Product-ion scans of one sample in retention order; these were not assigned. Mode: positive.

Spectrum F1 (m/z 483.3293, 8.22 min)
113.0680 / 10 | 181.0934 / 10 | 188.0802 / 13 | 201.1994 / 11 | 217.0217 / 12 | 224.0743 / 10 | 256.1639 / 14 | 263.1889 / 11 | 267.1588 / 17 | 283.2661 / 13 | 295.1819 / 27 | 296.1878 / 19 | 315.0953 / 14 | 386.2394 / 12 | 468.4622 / 14 | 469.3275 / 11 | 480.3431 / 11 | 483.3310 / 100

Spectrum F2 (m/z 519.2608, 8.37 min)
107.0869 / 11 | 120.0794 / 8 | 203.0649 / 8 | 242.2941 / 7 | 251.0421 / 13 | 308.1244 / 7 | 312.1805 / 7 | 343.3463 / 8 | 360.2581 / 7 | 362.2456 / 9 | 365.1838 / 7 | 386.2242 / 7 | 391.6698 / 7 | 418.4483 / 9 | 447.3518 / 7 | 470.2845 / 11 | 514.1304 / 8 | 519.2621 / 100

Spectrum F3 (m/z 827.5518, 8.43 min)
156.8394 / 6 | 167.0766 / 5 | 191.0633 / 6 | 217.0946 / 5 | 240.2370 / 5 | 353.2663 / 23 | 354.2694 / 6 | 354.3054 / 5 | 426.3366 / 5 | 441.8931 / 5 | 495.2347 / 5 | 496.4299 / 5 | 497.2772 / 100 | 497.3400 / 7 | 498.2791 / 29 | 499.2912 / 8 | 672.3055 / 5 | 825.7012 / 5

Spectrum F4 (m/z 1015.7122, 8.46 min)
685.4333 / 100 | 685.5178 / 5 | 686.4374 / 50 | 687.4360 / 15

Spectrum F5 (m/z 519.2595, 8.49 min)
109.1081 / 9 | 115.0380 / 11 | 231.1519 / 11 | 251.0482 / 8 | 273.1465 / 9 | 307.1112 / 7 | 351.2513 / 8 | 362.2676 / 8 | 380.1994 / 9 | 408.3470 / 7 | 421.2336 / 8 | 431.4088 / 7 | 494.1738 / 8 | 498.4341 / 9 | 500.3399 / 7 | 505.3549 / 7 | 517.3387 / 14 | 519.2599 / 100

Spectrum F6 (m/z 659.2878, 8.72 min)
81.0101 / 13 | 184.8876 / 12 | 242.8603 / 15 | 302.7929 / 13 | 357.2191 / 12 | 370.3910 / 13 | 383.1477 / 14 | 410.1248 / 13 | 439.1985 / 15 | 439.2981 / 13 | 495.2652 / 100 | 551.3257 / 44 | 598.3983 / 15 | 607.3864 / 33 | 607.4446 / 19 | 607.6976 / 19 | 645.5933 / 13 | 659.2888 / 80

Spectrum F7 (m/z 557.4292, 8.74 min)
121.1119 / 9 | 157.0787 / 11 | 166.0864 / 12 | 233.1785 / 10 | 272.2735 / 11 | 289.3036 / 12 | 311.2992 / 10 | 320.6597 / 10 | 322.2672 / 10 | 325.3436 / 12 | 371.2180 / 11 | 440.3697 / 11 | 458.2692 / 12 | 485.3622 / 10 | 503.2973 / 10 | 519.2631 / 11 | 551.6624 / 10 | 557.4274 / 100

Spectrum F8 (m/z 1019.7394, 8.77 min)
81.9486 / 12 | 104.0942 / 8 | 203.1383 / 12 | 204.1283 / 9 | 329.8121 / 10 | 352.4260 / 9 | 354.0064 / 8 | 355.2830 / 10 | 355.3654 / 12 | 356.2941 / 100 | 357.2995 / 38 | 383.3575 / 9 | 686.4540 / 10 | 737.2333 / 10 | 802.8022 / 9 | 882.5311 / 14 | 888.2925 / 8 | 977.0507 / 10

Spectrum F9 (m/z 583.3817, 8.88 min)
87.0464 / 13 | 88.0769 / 11 | 195.0326 / 12 | 196.1335 / 12 | 203.1441 / 11 | 211.1261 / 12 | 220.2049 / 12 | 239.1604 / 24 | 259.2979 / 12 | 283.2622 / 16 | 334.3115 / 12 | 385.2174 / 25 | 386.2356 / 16 | 418.3382 / 12 | 437.3176 / 48 | 541.1098 / 13 | 566.8658 / 11 | 583.3825 / 100

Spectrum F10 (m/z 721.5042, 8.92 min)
123.1184 / 16 | 221.1790 / 17 | 226.9487 / 15 | 239.2493 / 15 | 410.2530 / 16 | 426.2954 / 15 | 551.3237 / 51 | 551.5031 / 15 | 552.3264 / 19 | 552.4997 / 22 | 577.5132 / 20 | 579.5334 / 24 | 590.2070 / 16 | 607.3887 / 28 | 608.4222 / 15 | 663.4500 / 27 | 685.3325 / 19 | 685.4380 / 100

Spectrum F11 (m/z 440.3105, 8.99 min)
97.0656 / 12 | 107.0847 / 10 | 111.0813 / 10 | 119.0880 / 10 | 137.1311 / 9 | 142.9342 / 11 | 149.1391 / 10 | 179.1350 / 9 | 202.0433 / 12 | 203.1865 / 9 | 207.1322 / 10 | 233.1541 / 11 | 245.1800 / 12 | 246.1740 / 9 | 326.1615 / 9 | 383.2563 / 10 | 399.2687 / 16 | 440.3116 / 100

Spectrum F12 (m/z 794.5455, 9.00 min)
86.1048 / 19 | 124.1165 / 15 | 132.1003 / 50 | 221.1733 / 38 | 250.1765 / 33 | 447.3008 / 18 | 495.2715 / 33 | 496.2647 / 24 | 551.3282 / 41 | 551.4055 / 16 | 552.3358 / 22 | 607.3896 / 59 | 608.3829 / 51 | 609.4008 / 24 | 645.2246 / 15 | 663.4528 / 100 | 664.4581 / 25 | 665.4460 / 20

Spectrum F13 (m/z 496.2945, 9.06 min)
90.9790 / 11 | 102.0698 / 9 | 129.0569 / 10 | 140.0656 / 20 | 156.1382 / 14 | 157.1160 / 11 | 170.9948 / 9 | 195.1324 / 9 | 250.0630 / 10 | 253.1437 / 11 | 265.1402 / 12 | 311.2990 / 13 | 339.9358 / 23 | 351.2029 / 9 | 364.1809 / 10 | 397.2202 / 10 | 435.8755 / 14 | 496.2910 / 100

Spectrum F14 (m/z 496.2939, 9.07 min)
115.0381 / 11 | 133.0990 / 9 | 140.0699 / 28 | 142.9937 / 8 | 151.1438 / 10 | 230.2915 / 8 | 237.1078 / 8 | 268.0975 / 8 | 280.0698 / 10 | 364.1910 / 9 | 371.2141 / 8 | 456.9849 / 9 | 475.8225 / 10 | 480.4258 / 8 | 493.2377 / 9 | 493.3348 / 10 | 494.5410 / 11 | 496.2928 / 100

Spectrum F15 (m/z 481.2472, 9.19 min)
118.0879 / 13 | 127.9775 / 10 | 241.0607 / 11 | 249.1774 / 11 | 253.0616 / 11 | 275.0721 / 22 | 287.1234 / 15 | 292.0828 / 10 | 309.1073 / 8 | 311.2781 / 11 | 327.2611 / 9 | 423.2069 / 11 | 425.1846 / 31 | 427.7708 / 12 | 433.3270 / 10 | 437.3711 / 10 | 463.3002 / 11 | 481.2499 / 100

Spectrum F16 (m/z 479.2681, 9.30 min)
114.0954 / 10 | 119.0792 / 9 | 151.1510 / 12 | 159.1232 / 10 | 184.8875 / 9 | 215.0608 / 9 | 274.1198 / 8 | 282.0859 / 8 | 306.1538 / 9 | 339.1993 / 8 | 347.1722 / 7 | 371.1601 / 10 | 393.8713 / 9 | 394.3725 / 8 | 409.2875 / 9 | 446.3885 / 11 | 477.5669 / 7 | 479.2668 / 100

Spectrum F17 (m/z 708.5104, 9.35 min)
133.1081 / 5 | 237.1107 / 9 | 439.1968 / 6 | 495.2644 / 49 | 496.2644 / 15 | 504.7653 / 5 | 551.2354 / 6 | 551.3273 / 85 | 552.3303 / 27 | 553.3318 / 7 | 607.3900 / 100 | 608.3928 / 38 | 609.3894 / 15 | 663.4501 / 50 | 663.5474 / 5 | 664.4542 / 35 | 665.4606 / 8 | 708.5018 / 11

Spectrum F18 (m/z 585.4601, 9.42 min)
108.0351 / 6 | 144.0462 / 7 | 177.0710 / 5 | 184.1423 / 7 | 197.0141 / 5 | 227.1167 / 7 | 243.8960 / 7 | 255.1466 / 6 | 368.3514 / 10 | 380.1839 / 6 | 399.8633 / 6 | 451.2867 / 5 | 461.7438 / 5 | 501.3926 / 6 | 513.3799 / 6 | 582.3665 / 5 | 582.8799 / 6 | 585.4592 / 100

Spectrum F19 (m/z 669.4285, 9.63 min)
108.0847 / 20 | 115.0380 / 17 | 144.0772 / 23 | 177.0683 / 19 | 200.1283 / 34 | 227.1286 / 18 | 239.2337 / 16 | 261.1673 / 31 | 279.1854 / 16 | 341.1904 / 18 | 443.3194 / 17 | 457.2566 / 16 | 459.3120 / 16 | 489.3554 / 16 | 665.4883 / 18 | 666.4702 / 21 | 667.4494 / 22 | 669.4293 / 100

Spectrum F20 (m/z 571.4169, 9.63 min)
118.0835 / 11 | 144.0748 / 12 | 149.0604 / 13 | 219.0968 / 12 | 219.2028 / 12 | 247.0833 / 18 | 279.1190 / 13 | 284.2906 / 12 | 285.3239 / 12 | 312.3204 / 12 | 347.8913 / 13 | 376.2212 / 12 | 403.1966 / 15 | 403.2652 / 16 | 491.2129 / 14 | 531.3777 / 14 | 533.3224 / 14 | 571.4189 / 100

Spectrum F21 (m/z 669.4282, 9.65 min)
87.0481 / 19 | 136.0599 / 18 | 161.1658 / 16 | 186.1275 / 19 | 187.1242 / 18 | 200.1225 / 21 | 203.1264 / 34 | 261.1679 / 19 | 319.2193 / 18 | 320.8230 / 17 | 351.3069 / 17 | 452.3554 / 17 | 575.5118 / 16 | 626.1134 / 22 | 665.4487 / 17 | 666.4550 / 42 | 666.5128 / 21 | 669.4290 / 100

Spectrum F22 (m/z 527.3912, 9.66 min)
89.0571 / 13 | 140.0681 / 11 | 190.8957 / 20 | 220.1072 / 11 | 253.2194 / 11 | 267.1150 / 9 | 279.2018 / 10 | 283.2791 / 12 | 313.1956 / 9 | 330.2704 / 9 | 348.1878 / 9 | 361.1558 / 10 | 385.1689 / 9 | 399.2828 / 9 | 405.3475 / 10 | 525.3946 / 10 | 525.8424 / 9 | 527.3912 / 100

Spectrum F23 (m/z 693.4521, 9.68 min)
155.1807 / 13 | 171.1064 / 14 | 212.1002 / 15 | 239.2365 / 13 | 302.7889 / 14 | 467.3475 / 12 | 489.3505 / 15 | 505.3506 / 21 | 506.3505 / 19 | 507.4525 / 17 | 551.3331 / 14 | 551.5023 / 18 | 607.3876 / 21 | 664.4624 / 13 | 665.4620 / 17 | 691.4336 / 27 | 691.5082 / 17 | 693.4518 / 100

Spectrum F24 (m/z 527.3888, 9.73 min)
79.0503 / 15 | 107.9627 / 11 | 118.0683 / 16 | 118.0834 / 14 | 133.0896 / 17 | 161.1734 / 20 | 178.1013 / 15 | 183.1696 / 12 | 185.0929 / 12 | 188.1044 / 13 | 208.0951 / 14 | 235.0457 / 14 | 283.2662 / 17 | 292.8269 / 13 | 506.4724 / 16 | 525.2974 / 12 | 525.4135 / 17 | 527.3939 / 100

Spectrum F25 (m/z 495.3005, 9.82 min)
115.0530 / 9 | 123.1175 / 7 | 123.9637 / 8 | 162.8284 / 8 | 191.0085 / 8 | 191.1789 / 7 | 195.1019 / 8 | 238.7790 / 9 | 243.8511 / 8 | 304.1365 / 7 | 310.2617 / 9 | 351.2030 / 7 | 396.3848 / 11 | 413.2548 / 10 | 439.2606 / 8 | 476.4254 / 8 | 485.1869 / 8 | 495.2982 / 100

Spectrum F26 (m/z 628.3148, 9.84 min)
111.0793 / 6 | 115.1007 / 6 | 182.8338 / 9 | 201.0754 / 6 | 223.1350 / 7 | 265.1859 / 6 | 323.1673 / 6 | 352.3008 / 7 | 371.3253 / 10 | 441.2142 / 24 | 495.3097 / 11 | 497.2814 / 100 | 498.2834 / 37 | 499.1140 / 6 | 571.2715 / 6 | 625.3857 / 9 | 626.4095 / 8 | 628.3155 / 35

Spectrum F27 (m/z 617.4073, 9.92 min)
133.0829 / 44 | 157.1247 / 38 | 192.0457 / 39 | 202.8947 / 41 | 235.1527 / 42 | 243.1764 / 39 | 266.2128 / 55 | 285.8279 / 39 | 296.1944 / 38 | 337.1597 / 40 | 376.3062 / 43 | 416.9729 / 38 | 433.2624 / 39 | 447.3763 / 41 | 609.4188 / 43 | 614.6023 / 39 | 615.5826 / 51 | 617.4090 / 100

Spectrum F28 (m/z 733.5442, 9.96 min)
115.0739 / 18 | 157.1008 / 15 | 177.1237 / 17 | 191.0302 / 14 | 290.1591 / 13 | 298.1096 / 15 | 444.3115 / 16 | 528.9923 / 13 | 560.4131 / 14 | 563.2308 / 15 | 564.5006 / 15 | 577.3413 / 13 | 648.7479 / 13 | 650.9067 / 13 | 690.4407 / 13 | 711.3232 / 14 | 731.4487 / 14 | 733.5434 / 100

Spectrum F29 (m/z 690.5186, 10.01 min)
98.9647 / 28 | 99.0775 / 25 | 113.1313 / 25 | 145.0836 / 21 | 157.1035 / 27 | 177.2059 / 28 | 178.1121 / 21 | 190.9068 / 43 | 320.3285 / 24 | 354.3766 / 24 | 359.2582 / 23 | 551.5099 / 36 | 632.4420 / 26 | 654.2591 / 22 | 686.5710 / 33 | 687.4199 / 21 | 688.5153 / 25 | 690.5173 / 100

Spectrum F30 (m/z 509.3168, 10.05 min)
84.0841 / 13 | 118.0879 / 10 | 130.0572 / 14 | 135.1157 / 23 | 146.9092 / 11 | 148.0487 / 11 | 186.0708 / 10 | 197.8970 / 13 | 242.9503 / 12 | 254.2503 / 13 | 282.2867 / 17 | 283.2606 / 31 | 371.1517 / 11 | 377.2055 / 11 | 415.8048 / 12 | 461.3641 / 12 | 507.3341 / 22 | 509.3176 / 100

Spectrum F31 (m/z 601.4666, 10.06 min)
101.0582 / 10 | 116.0724 / 9 | 116.0896 / 9 | 125.0952 / 10 | 129.9756 / 9 | 176.0712 / 9 | 200.9541 / 9 | 239.1417 / 10 | 330.1662 / 9 | 397.2364 / 10 | 401.3318 / 9 | 446.7629 / 9 | 501.3147 / 9 | 521.4398 / 9 | 550.9297 / 11 | 559.3888 / 15 | 599.4599 / 9 | 601.4648 / 100

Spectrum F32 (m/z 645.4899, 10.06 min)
113.0405 / 10 | 118.9688 / 11 | 133.0853 / 11 | 154.0884 / 13 | 157.1236 / 11 | 177.1187 / 14 | 237.1446 / 12 | 262.0775 / 12 | 332.2646 / 13 | 333.1094 / 12 | 365.0277 / 11 | 422.0301 / 10 | 567.3629 / 12 | 622.1364 / 10 | 628.4296 / 10 | 641.3929 / 11 | 643.9240 / 10 | 645.4954 / 100

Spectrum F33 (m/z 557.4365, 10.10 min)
87.0461 / 6 | 90.9751 / 7 | 95.0876 / 9 | 100.0791 / 8 | 133.0849 / 6 | 176.0642 / 7 | 178.9936 / 7 | 181.0099 / 7 | 213.0565 / 6 | 241.0014 / 7 | 304.9372 / 7 | 311.2352 / 7 | 311.2949 / 7 | 512.8896 / 7 | 515.3191 / 8 | 553.8005 / 8 | 555.5806 / 6 | 557.4406 / 100

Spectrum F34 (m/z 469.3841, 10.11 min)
114.0549 / 14 | 118.0833 / 13 | 134.0199 / 11 | 147.0968 / 12 | 174.1183 / 14 | 187.1239 / 13 | 217.1997 / 14 | 229.1219 / 14 | 255.9278 / 12 | 273.9680 / 12 | 337.1115 / 14 | 369.2203 / 13 | 431.4740 / 12 | 452.6763 / 11 | 454.3867 / 11 | 466.3551 / 13 | 467.4374 / 13 | 469.3868 / 100

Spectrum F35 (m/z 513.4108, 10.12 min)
176.0733 / 5 | 283.2588 / 5 | 284.2567 / 6 | 285.1758 / 5 | 311.2916 / 5 | 358.4369 / 6 | 384.2994 / 5 | 387.4312 / 5 | 395.2253 / 5 | 411.9498 / 5 | 444.4540 / 7 | 445.3681 / 6 | 457.2863 / 13 | 467.3475 / 6 | 471.2363 / 6 | 511.3502 / 6 | 511.4006 / 9 | 513.4108 / 100

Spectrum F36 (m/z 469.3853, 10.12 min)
96.0906 / 7 | 111.0623 / 9 | 134.0453 / 8 | 149.1315 / 7 | 177.0178 / 10 | 185.1253 / 8 | 210.1476 / 9 | 215.1422 / 6 | 215.2180 / 7 | 235.1554 / 8 | 283.1451 / 6 | 288.3199 / 7 | 315.6877 / 7 | 358.7494 / 6 | 361.3219 / 7 | 427.3261 / 7 | 467.5280 / 7 | 469.3862 / 100

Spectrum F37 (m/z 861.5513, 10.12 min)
157.1332 / 16 | 219.0966 / 19 | 415.1749 / 81 | 471.2347 / 66 | 473.2388 / 19 | 527.3024 / 100 | 528.3010 / 30 | 563.2293 / 40 | 581.2321 / 20 | 583.3706 / 16 | 619.2864 / 22 | 637.2918 / 20 | 638.3007 / 18 | 639.4246 / 20 | 693.3726 / 21 | 731.4069 / 26 | 732.4174 / 18 | 734.4658 / 17

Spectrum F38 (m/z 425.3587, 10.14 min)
111.0811 / 12 | 140.0726 / 10 | 163.1478 / 9 | 176.0616 / 9 | 180.9806 / 11 | 181.9500 / 12 | 236.0952 / 15 | 240.2707 / 12 | 246.1111 / 14 | 313.2341 / 11 | 319.3113 / 11 | 324.3289 / 10 | 351.3216 / 11 | 382.3218 / 13 | 407.2024 / 12 | 423.2673 / 11 | 423.3246 / 11 | 425.3591 / 100

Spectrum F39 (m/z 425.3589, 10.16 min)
96.0049 / 11 | 109.1079 / 12 | 123.1173 / 10 | 135.1177 / 11 | 143.0885 / 8 | 151.1728 / 15 | 184.8873 / 8 | 205.2001 / 9 | 307.2397 / 11 | 327.1850 / 9 | 343.1279 / 8 | 360.1174 / 12 | 367.2407 / 10 | 390.4538 / 8 | 408.2702 / 9 | 410.9780 / 9 | 423.3083 / 10 | 425.3570 / 100

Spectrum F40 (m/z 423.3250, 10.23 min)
123.1350 / 6 | 136.8680 / 6 | 156.1011 / 4 | 157.0785 / 5 | 160.9489 / 5 | 176.0670 / 5 | 243.0800 / 4 | 304.7084 / 4 | 346.9758 / 4 | 357.1586 / 5 | 388.3396 / 4 | 391.2596 / 4 | 392.2670 / 6 | 395.3520 / 5 | 407.2965 / 11 | 408.2905 / 4 | 421.1191 / 4 | 423.3240 / 100

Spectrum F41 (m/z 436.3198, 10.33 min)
87.0461 / 12 | 109.1026 / 10 | 122.1046 / 10 | 123.0819 / 10 | 135.1222 / 9 | 162.8406 / 15 | 177.1685 / 9 | 187.1401 / 10 | 205.8811 / 11 | 261.2602 / 11 | 303.2662 / 8 | 332.9053 / 9 | 347.6645 / 9 | 349.2156 / 9 | 377.9963 / 12 | 380.2655 / 11 | 381.2715 / 11 | 436.3200 / 100

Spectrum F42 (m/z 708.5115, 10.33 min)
104.0919 / 16 | 117.0938 / 14 | 133.0865 / 14 | 184.8926 / 13 | 340.2137 / 15 | 371.1583 / 29 | 391.7351 / 13 | 446.6986 / 13 | 463.3632 / 13 | 496.2741 / 13 | 517.4512 / 12 | 551.3198 / 22 | 552.3258 / 20 | 607.2747 / 16 | 607.3883 / 18 | 608.3979 / 15 | 663.4497 / 100 | 664.4612 / 70

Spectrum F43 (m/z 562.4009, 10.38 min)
158.0542 / 11 | 254.3183 / 12 | 282.2776 / 62 | 299.3066 / 15 | 307.1096 / 42 | 308.1198 / 18 | 309.3239 / 18 | 310.3103 / 100 | 327.3411 / 16 | 363.1716 / 90 | 364.1734 / 28 | 375.3077 / 12 | 419.2335 / 43 | 516.3281 / 16 | 559.3853 / 27 | 559.4666 / 13 | 559.5094 / 11 | 560.5124 / 14

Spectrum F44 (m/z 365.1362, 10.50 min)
132.1031 / 100 | 149.1316 / 88 | 166.1554 / 67 | 184.1691 / 64 | 205.1917 / 71 | 260.2267 / 65 | 324.3578 / 79 | 349.3238 / 53 | 363.2897 / 83 | 363.3314 / 47

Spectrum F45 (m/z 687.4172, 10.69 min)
87.0407 / 10 | 87.8755 / 11 | 93.0710 / 11 | 116.0574 / 10 | 132.8697 / 10 | 149.0614 / 10 | 175.0312 / 10 | 176.0659 / 12 | 177.1116 / 17 | 233.1723 / 10 | 239.2399 / 9 | 298.2610 / 10 | 323.1384 / 9 | 389.2572 / 9 | 433.0289 / 10 | 619.8522 / 9 | 685.4344 / 18 | 687.4176 / 100

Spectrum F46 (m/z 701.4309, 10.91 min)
124.1122 / 5 | 153.0546 / 4 | 175.0559 / 4 | 233.1714 / 4 | 368.9733 / 4 | 389.1675 / 4 | 451.0171 / 4 | 589.3026 / 5 | 590.2990 / 5 | 622.9153 / 4 | 644.3578 / 4 | 645.3618 / 4 | 646.3602 / 5 | 682.9046 / 4 | 698.4449 / 7 | 698.9324 / 4 | 699.4507 / 7 | 701.4305 / 100

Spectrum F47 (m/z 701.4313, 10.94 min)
115.0789 / 6 | 175.1299 / 5 | 205.0017 / 5 | 230.1502 / 5 | 279.2260 / 5 | 287.1831 / 5 | 293.1819 / 5 | 295.2175 / 5 | 331.2079 / 5 | 336.9269 / 5 | 449.2421 / 5 | 506.9575 / 5 | 542.0684 / 5 | 563.5097 / 6 | 680.4506 / 5 | 698.9683 / 6 | 699.4514 / 8 | 701.4328 / 100

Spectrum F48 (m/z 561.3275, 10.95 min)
89.0649 / 10 | 123.1244 / 9 | 176.0650 / 10 | 190.9485 / 12 | 227.0424 / 11 | 275.1518 / 9 | 282.2797 / 13 | 310.3156 / 11 | 313.1194 / 10 | 315.2264 / 11 | 393.1114 / 9 | 515.3141 / 19 | 558.4389 / 10 | 559.3857 / 27 | 559.4487 / 12 | 559.5175 / 100 | 559.6202 / 15 | 561.3220 / 36

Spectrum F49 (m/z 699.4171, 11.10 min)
158.9654 / 8 | 187.0733 / 13 | 188.0747 / 7 | 200.1265 / 7 | 226.9599 / 15 | 310.8224 / 7 | 344.6807 / 7 | 379.2313 / 7 | 392.8821 / 7 | 468.9184 / 9 | 475.2888 / 7 | 495.3327 / 7 | 554.9778 / 7 | 589.3039 / 14 | 645.3738 / 29 | 675.4544 / 7 | 697.1234 / 8 | 699.4183 / 100

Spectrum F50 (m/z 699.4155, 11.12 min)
61.0007 / 8 | 87.0462 / 7 | 90.9752 / 7 | 133.0851 / 7 | 162.0503 / 6 | 182.1862 / 6 | 215.1452 / 6 | 232.8989 / 6 | 300.2760 / 7 | 417.2566 / 6 | 589.3049 / 15 | 589.3462 / 8 | 590.2891 / 6 | 633.5518 / 6 | 645.3668 / 15 | 646.3766 / 7 | 671.7384 / 6 | 699.4146 / 100

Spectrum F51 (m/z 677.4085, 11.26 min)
112.1165 / 16 | 120.0574 / 16 | 121.0614 / 19 | 162.0453 / 18 | 176.0680 / 16 | 226.9548 / 20 | 241.1499 / 16 | 329.1948 / 19 | 371.1562 / 39 | 406.0363 / 17 | 429.0459 / 19 | 441.3041 / 17 | 488.3717 / 16 | 592.9778 / 17 | 601.5527 / 19 | 613.3457 / 16 | 675.4595 / 25 | 677.4069 / 100

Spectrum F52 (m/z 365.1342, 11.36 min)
57.8912 / 59 | 90.9772 / 86 | 107.0498 / 70 | 107.0888 / 57 | 111.0792 / 76 | 123.8885 / 53 | 161.0222 / 46 | 162.0513 / 100 | 162.9882 / 40 | 183.1858 / 46 | 184.1747 / 60 | 249.1052 / 47 | 264.7133 / 82 | 288.2428 / 40 | 302.0807 / 31 | 349.3279 / 72 | 363.1878 / 72

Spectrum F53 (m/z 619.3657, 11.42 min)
176.0723 / 29 | 177.0761 / 16 | 181.0450 / 12 | 206.8860 / 13 | 280.9052 / 12 | 284.9578 / 15 | 286.9951 / 12 | 560.8370 / 14 | 573.3578 / 25 | 575.3784 / 12 | 577.4210 / 14 | 591.4636 / 14 | 616.5154 / 12 | 617.3958 / 18 | 617.4424 / 18 | 617.4745 / 38 | 617.5771 / 14 | 619.3622 / 100

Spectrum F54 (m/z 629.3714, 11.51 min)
115.0889 / 14 | 123.0818 / 11 | 158.9629 / 12 | 212.9751 / 9 | 227.1940 / 9 | 286.9069 / 10 | 342.7666 / 11 | 354.7912 / 10 | 397.0883 / 9 | 402.8690 / 11 | 491.0662 / 11 | 513.0197 / 12 | 527.3513 / 10 | 553.3239 / 19 | 610.3988 / 9 | 627.0625 / 9 | 627.5544 / 9 | 629.3682 / 100

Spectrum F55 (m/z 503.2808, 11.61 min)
162.0479 / 11 | 162.9983 / 13 | 170.9689 / 11 | 176.1015 / 11 | 184.8842 / 16 | 185.8945 / 13 | 217.1035 / 11 | 230.9918 / 13 | 241.1130 / 15 | 304.3132 / 12 | 315.1444 / 14 | 315.2750 / 11 | 385.1889 / 11 | 446.3173 / 11 | 454.4003 / 12 | 457.2707 / 12 | 461.3979 / 12 | 503.2814 / 100

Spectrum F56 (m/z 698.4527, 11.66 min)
101.0982 / 81 | 117.0942 / 76 | 157.1236 / 62 | 200.1293 / 56 | 203.1243 / 54 | 226.9561 / 100 | 287.1808 / 58 | 311.0082 / 54 | 333.0950 / 57 | 352.2248 / 65 | 412.7541 / 62 | 460.0414 / 65 | 565.5509 / 61 | 632.5027 / 56 | 679.4392 / 78 | 680.4663 / 72 | 695.9641 / 55 | 696.5830 / 55

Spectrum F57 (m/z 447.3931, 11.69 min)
158.9687 / 32 | 160.0325 / 14 | 208.8849 / 14 | 226.9564 / 16 | 227.9686 / 13 | 231.0374 / 12 | 296.2255 / 13 | 311.1801 / 12 | 320.9697 / 18 | 360.3334 / 18 | 368.3511 / 16 | 399.2364 / 39 | 421.8832 / 12 | 431.4300 / 13 | 445.1427 / 15 | 445.2397 / 100 | 445.3091 / 15 | 445.3937 / 20

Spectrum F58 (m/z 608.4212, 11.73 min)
158.9653 / 10 | 226.9520 / 15 | 255.0768 / 14 | 275.2665 / 11 | 283.2692 / 10 | 284.2605 / 12 | 307.9061 / 13 | 310.3037 / 15 | 343.1394 / 12 | 387.2361 / 10 | 411.1478 / 13 | 422.4096 / 11 | 424.7581 / 11 | 449.2999 / 10 | 524.4170 / 11 | 605.4125 / 15 | 606.4875 / 12 | 608.4186 / 100

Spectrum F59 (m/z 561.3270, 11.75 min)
91.9811 / 14 | 134.9978 / 14 | 158.9617 / 17 | 162.0506 / 12 | 175.0322 / 14 | 181.9451 / 12 | 282.2699 / 12 | 299.3196 / 12 | 343.1433 / 12 | 465.9099 / 18 | 467.2367 / 12 | 515.3141 / 20 | 515.3554 / 13 | 519.2631 / 12 | 559.3809 / 40 | 559.4639 / 16 | 559.5151 / 31 | 561.3241 / 100

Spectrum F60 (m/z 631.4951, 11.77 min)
99.0833 / 15 | 162.0680 / 12 | 281.1649 / 13 | 418.2153 / 14 | 418.2525 / 22 | 419.2526 / 13 | 474.3151 / 100 | 475.3200 / 16 | 530.3752 / 64 | 531.3753 / 65 | 532.3809 / 22 | 545.3713 / 12 | 586.4382 / 77 | 586.5300 / 18 | 587.4462 / 32 | 588.4395 / 17 | 628.7640 / 25 | 629.4453 / 21

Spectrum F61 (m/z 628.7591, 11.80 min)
117.0925 / 13 | 181.0608 / 8 | 263.0916 / 7 | 297.7903 / 8 | 315.0310 / 7 | 418.2472 / 23 | 418.4876 / 7 | 423.0097 / 10 | 473.5433 / 7 | 474.3128 / 100 | 475.3131 / 12 | 528.0461 / 12 | 530.3188 / 11 | 530.3757 / 94 | 531.3752 / 17 | 586.4352 / 77 | 587.4371 / 15 | 587.4860 / 9

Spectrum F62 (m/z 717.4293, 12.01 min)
192.1837 / 7 | 221.8245 / 9 | 226.9513 / 8 | 284.9215 / 8 | 312.0329 / 19 | 351.2332 / 9 | 352.9080 / 7 | 366.3623 / 7 | 431.0585 / 8 | 431.2773 / 8 | 497.2777 / 100 | 498.2825 / 37 | 499.2874 / 9 | 574.4977 / 7 | 621.4576 / 8 | 641.1667 / 12 | 714.3557 / 8 | 717.4285 / 18

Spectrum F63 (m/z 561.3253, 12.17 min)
62.9491 / 14 | 146.9574 / 13 | 148.0922 / 17 | 159.9670 / 12 | 175.0383 / 14 | 235.1619 / 14 | 242.8356 / 14 | 301.9046 / 13 | 337.9816 / 20 | 422.9493 / 13 | 515.3281 / 27 | 516.3092 / 13 | 544.8850 / 14 | 559.3810 / 68 | 559.4429 / 27 | 559.5258 / 46 | 559.5861 / 15 | 561.3265 / 100

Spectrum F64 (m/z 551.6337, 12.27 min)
83.0518 / 32 | 134.0892 / 35 | 144.9136 / 34 | 158.9700 / 36 | 162.0479 / 31 | 176.0698 / 51 | 244.0513 / 33 | 262.2478 / 37 | 280.2360 / 36 | 290.1425 / 31 | 313.0728 / 32 | 355.0789 / 31 | 477.3021 / 32 | 496.3106 / 33 | 509.3940 / 31 | 548.4822 / 32 | 549.3904 / 35 | 551.6331 / 100

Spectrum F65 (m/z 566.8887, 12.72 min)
149.1539 / 15 | 157.0814 / 15 | 162.0483 / 15 | 179.0343 / 16 | 185.1449 / 13 | 192.9176 / 13 | 226.9516 / 100 | 233.1789 / 17 | 260.9463 / 14 | 271.0223 / 22 | 299.3097 / 25 | 300.9938 / 16 | 328.3450 / 13 | 353.0203 / 17 | 356.9493 / 13 | 375.4590 / 15 | 511.3712 / 16 | 564.3828 / 23

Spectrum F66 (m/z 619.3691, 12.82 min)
197.2242 / 12 | 200.0736 / 11 | 242.2821 / 17 | 394.2556 / 12 | 403.3705 / 11 | 429.2701 / 13 | 467.9990 / 10 | 531.3293 / 12 | 537.4002 / 13 | 549.1642 / 10 | 559.5314 / 11 | 571.4630 / 10 | 578.4415 / 13 | 582.4022 / 12 | 582.4742 / 12 | 615.3290 / 11 | 617.3868 / 10 | 619.3661 / 100

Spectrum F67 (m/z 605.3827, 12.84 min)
107.9648 / 14 | 133.1012 / 19 | 200.9539 / 14 | 247.8860 / 13 | 312.2746 / 13 | 324.2361 / 14 | 405.2275 / 13 | 431.0783 / 15 | 433.2148 / 19 | 497.1388 / 14 | 537.3946 / 100 | 538.3948 / 26 | 539.4066 / 20 | 539.4779 / 15 | 602.5477 / 15 | 603.2848 / 15 | 603.4073 / 47 | 603.4720 / 30

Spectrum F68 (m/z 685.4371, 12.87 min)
85.1007 / 11 | 108.0807 / 13 | 175.1297 / 9 | 257.8851 / 8 | 357.1557 / 10 | 394.9182 / 10 | 409.7751 / 9 | 501.8983 / 9 | 537.4125 / 12 | 627.5931 / 9 | 645.0183 / 10 | 662.7538 / 10 | 668.2565 / 9 | 682.5730 / 11 | 683.4374 / 18 | 683.4953 / 15 | 683.5472 / 8 | 685.4400 / 100

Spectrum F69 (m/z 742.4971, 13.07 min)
80.0539 / 9 | 84.0840 / 16 | 200.1235 / 9 | 308.6635 / 9 | 371.7427 / 11 | 423.2517 / 10 | 439.2016 / 10 | 495.2677 / 36 | 496.2629 / 13 | 551.3283 / 81 | 569.7800 / 10 | 589.4786 / 10 | 607.3911 / 100 | 663.3671 / 11 | 663.4557 / 92 | 664.4571 / 15 | 685.4359 / 39 | 686.4384 / 22

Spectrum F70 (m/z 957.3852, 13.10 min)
110.0697 / 8 | 158.9638 / 7 | 216.9193 / 8 | 226.9526 / 100 | 227.9536 / 8 | 228.9602 / 6 | 264.1736 / 10 | 294.1865 / 7 | 294.9345 / 28 | 294.9589 / 9 | 299.1582 / 9 | 345.9516 / 9 | 420.8903 / 9 | 560.5040 / 7 | 685.5931 / 7 | 686.4468 / 10 | 687.4303 / 7 | 756.4218 / 7

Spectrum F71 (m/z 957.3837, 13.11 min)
129.0186 / 13 | 157.0961 / 19 | 157.1193 / 13 | 158.9665 / 22 | 186.1251 / 18 | 200.2221 / 16 | 226.8323 / 15 | 226.9510 / 100 | 227.9558 / 22 | 252.8745 / 25 | 290.1969 / 13 | 292.1236 / 13 | 294.9362 / 19 | 307.1568 / 13 | 379.9362 / 15 | 476.9420 / 13 | 685.4309 / 39 | 686.4293 / 18

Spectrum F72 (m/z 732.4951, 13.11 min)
74.1002 / 5 | 111.1170 / 6 | 133.0967 / 6 | 176.0779 / 6 | 495.2750 / 9 | 551.3317 / 5 | 607.3914 / 8 | 632.2326 / 6 | 643.5141 / 5 | 667.9066 / 6 | 686.4400 / 24 | 686.9258 / 6 | 687.4415 / 100 | 688.4423 / 64 | 689.4424 / 13 | 690.4461 / 9 | 728.4938 / 6 | 728.9788 / 7

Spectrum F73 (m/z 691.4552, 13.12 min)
132.1078 / 7 | 197.1371 / 7 | 216.9250 / 9 | 218.9176 / 10 | 420.8903 / 15 | 551.3334 / 10 | 552.3443 / 10 | 599.4100 / 7 | 607.3859 / 14 | 607.4684 / 7 | 663.4514 / 27 | 664.4487 / 9 | 686.4622 / 8 | 687.4403 / 78 | 688.4471 / 100 | 688.5397 / 8 | 689.4525 / 21 | 691.4543 / 19

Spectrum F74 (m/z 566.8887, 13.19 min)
90.9773 / 15 | 91.9828 / 11 | 156.9488 / 9 | 158.9634 / 59 | 160.9764 / 8 | 162.0527 / 10 | 216.9976 / 7 | 226.9499 / 100 | 228.9595 / 7 | 244.9678 / 7 | 252.8871 / 8 | 282.2859 / 6 | 283.2720 / 7 | 294.9373 / 8 | 343.0835 / 7 | 346.9014 / 7 | 525.1400 / 6 | 565.1333 / 7

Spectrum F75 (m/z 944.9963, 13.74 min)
240.1692 / 40 | 256.2050 / 42 | 329.0577 / 49 | 442.8715 / 34 | 526.8961 / 36 | 530.2370 / 32 | 630.2090 / 36 | 663.0595 / 39 | 710.3908 / 31 | 715.7576 / 44 | 733.5668 / 32 | 733.7068 / 43 | 774.3768 / 47 | 778.4647 / 69 | 781.4349 / 39 | 829.5844 / 40 | 926.8939 / 34 | 944.9958 / 100

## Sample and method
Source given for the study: Homo sapiens
Acquired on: maXis
Preparation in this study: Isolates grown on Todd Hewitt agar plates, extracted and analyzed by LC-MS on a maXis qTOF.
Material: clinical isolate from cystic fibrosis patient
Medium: Todd Hewitt agar
Project: CF Strains Todd Hewitt Agar
